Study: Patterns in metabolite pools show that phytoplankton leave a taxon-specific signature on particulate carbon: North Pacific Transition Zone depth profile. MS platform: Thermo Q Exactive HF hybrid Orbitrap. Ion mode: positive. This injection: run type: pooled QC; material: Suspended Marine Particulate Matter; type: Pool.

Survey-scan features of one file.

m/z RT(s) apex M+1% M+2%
356.938 104 3.6e4 - -
114.111 104 3.3e4 - -
272.170 105 1.7e5 - -
419.317 105 1.3e5 - -
251.185 105 1.3e5 - -
211.097 105 6.8e4 - -
433.296 105 4.9e4 - -
396.240 105 4.8e4 - -
245.159 105 4.5e4 - -
200.165 105 4.5e4 - -
149.060 106 2.0e5 - -
293.211 106 1.3e5 - -
180.159 106 1.2e5 - -
365.301 106 1.1e5 - -
435.312 106 8.3e4 - -
220.133 106 7.9e4 - -
607.328 106 5.4e4 - -
105.034 106 5.3e4 - -
148.106 106 4.9e4 - -
169.122 106 4.8e4 - -
318.191 106 4.7e4 - -
211.133 106 4.1e4 - -
274.274 106 4.1e4 - -
229.144 106 3.8e4 - -
139.075 106 3.1e4 - -
461.139 106 3.1e4 - -
551.709 107 4.3e4 - -
123.117 107 4.0e4 - -
229.118 107 3.6e4 - -
130.123 108 7.0e4 - -
223.133 108 6.5e4 - -
223.096 108 6.0e4 - -
186.149 108 5.3e4 - -
329.207 108 4.6e4 - -
349.201 108 4.4e4 - -
111.081 108 4.0e4 - -
170.129 108 3.9e4 - -
198.185 109 1.1e5 - -
197.117 109 7.7e4 - -
297.181 109 7.7e4 - -
218.139 109 5.1e4 - -
246.170 109 5.0e4 - -
190.050 109 4.7e4 - -
131.163 109 4.0e4 - -
222.149 109 3.9e4 - -
105.074 109 3.1e4 - -
476.307 110 1.1e5 - -
183.102 110 1.0e5 - -
265.143 110 6.5e4 - -
304.285 110 6.4e4 - -
191.107 110 5.4e4 - -
328.212 110 4.8e4 - -
150.091 110 4.6e4 - -
156.102 110 3.7e4 - -
449.291 110 3.6e4 - -
309.254 110 3.4e4 - -
109.102 111 1.6e5 - -
403.322 111 1.2e5 - -
279.159 111 6.1e4 - -
520.333 111 5.4e4 - -
380.246 111 5.2e4 - -
137.096 111 4.9e4 - -
156.138 111 3.7e4 - -
123.081 112 3.8e4 - -
591.334 113 5.4e4 - -
336.326 113 3.2e4 - -
193.144 114 1.6e5 - -
210.170 114 8.2e4 - -
184.170 114 7.1e4 - -
141.091 114 3.8e4 - -
170.093 114 3.5e4 - -
223.154 115 6.4e4 - -
115.095 115 3.9e4 - -
128.954 115 3.9e4 - -
413.779 115 3.3e4 - -
283.165 116 1.3e5 - -
252.117 116 1.0e5 - -
162.091 116 5.9e4 - -
212.165 116 5.9e4 - -
295.238 116 4.6e4 - -
196.133 116 4.5e4 - -
467.147 116 4.5e4 - -
126.086 116 3.9e4 - -
313.143 116 3.8e4 - -
133.105 116 3.7e4 - -
211.108 116 3.6e4 - -
356.938 116 3.4e4 - -
302.139 116 3.2e4 - -
279.170 117 1.6e5 - -
142.098 117 1.6e5 - -
147.080 117 6.9e4 - -
158.118 117 5.1e4 - -
104.107 117 3.2e4 - -
286.213 117 3.1e4 - -
166.117 117 3.2e4 - -
327.201 118 1.1e5 - -
262.144 118 7.7e4 - -
407.280 118 3.5e4 - -
187.097 118 3.1e4 - -
121.076 119 6.0e4 - -
658.251 119 5.1e4 - -
318.170 119 4.9e4 - -
149.096 119 4.6e4 - -
285.030 119 4.1e4 - -
203.129 119 3.9e4 - -
164.093 119 3.5e4 - -
237.946 119 3.5e4 - -
211.300 119 3.1e4 - -
146.063 120 2.0e5 - -
281.222 120 8.0e4 - -
462.291 120 6.1e4 - -
149.931 120 4.6e4 - -
368.822 120 4.5e4 - -
110.080 120 4.1e4 - -
461.139 120 3.7e4 - -
332.186 120 3.6e4 - -
297.160 120 3.5e4 - -
234.134 120 3.1e4 - -
143.107 121 1.1e5 - -
281.888 121 1.0e5 - -
209.139 121 7.6e4 - -
488.844 121 4.4e4 - -
193.128 121 4.1e4 - -
124.112 121 3.9e4 - -
178.986 121 3.6e4 - -
233.140 121 3.0e4 - -
289.249 122 1.4e5 - -
198.186 122 6.8e4 - -
185.117 122 6.0e4 - -
125.096 122 5.3e4 - -
147.931 122 4.9e4 - -
167.107 123 1.3e5 - -
298.165 123 5.8e4 - -
305.244 123 5.0e4 - -
274.165 123 3.6e4 - -
130.065 123 3.5e4 - -
134.064 124 1.8e5 - -
418.265 124 9.2e4 - -
373.093 124 6.0e4 - -
73.077 124 3.8e4 - -
180.102 125 1.4e5 - -
286.165 125 4.0e4 - -
100.059 125 3.7e4 - -
339.264 125 3.3e4 - -
114.055 125 3.3e4 - -
177.102 125 3.1e4 - -
162.103 126 8.1e4 - -
405.200 126 5.6e4 - -
267.207 126 4.7e4 - -
316.223 126 4.2e4 - -
114.128 126 4.2e4 - -
187.079 126 4.1e4 - -
133.105 126 3.5e4 - -
374.239 127 1.0e5 - -
206.129 127 6.9e4 - -
867.340 127 5.1e4 - -
204.113 127 3.8e4 - -
117.103 128 1.1e5 - -
453.344 128 6.2e4 - -
164.118 128 5.8e4 - -
117.091 128 3.6e4 - -
302.139 128 3.5e4 - -
274.274 128 3.3e4 - -
152.128 128 1.2e5 - -
402.137 128 6.6e4 - -
656.755 128 3.9e4 - -
413.778 129 3.4e4 - -
326.844 130 1.9e5 - -
302.196 130 1.6e5 - -
133.086 130 9.3e4 - -
396.802 130 5.3e4 - -
307.154 130 4.8e4 - -
174.113 130 4.8e4 - -
263.143 131 9.6e4 - -
177.113 131 7.5e4 - -
330.212 131 7.2e4 - -
89.060 131 5.4e4 - -
279.207 131 4.6e4 - -
236.910 131 3.8e4 - -
183.161 131 3.4e4 - -
154.086 131 3.3e4 - -
382.201 131 3.2e4 - -
212.164 132 1.1e5 - -
230.175 132 1.1e5 - -
135.097 132 9.1e4 - -
265.155 132 9.0e4 - -
318.191 132 6.1e4 - -
173.092 132 5.2e4 - -
247.174 133 5.2e4 - -
265.191 133 5.0e4 - -
244.264 133 5.0e4 - -
273.207 133 3.9e4 - -
256.300 133 3.8e4 - -
193.144 133 3.2e4 - -
222.053 134 1.6e5 - -
129.070 134 1.1e5 - -
172.097 134 6.1e4 - -
198.053 135 2.2e5 - -
155.107 135 1.2e5 - -
127.076 135 8.2e4 - -
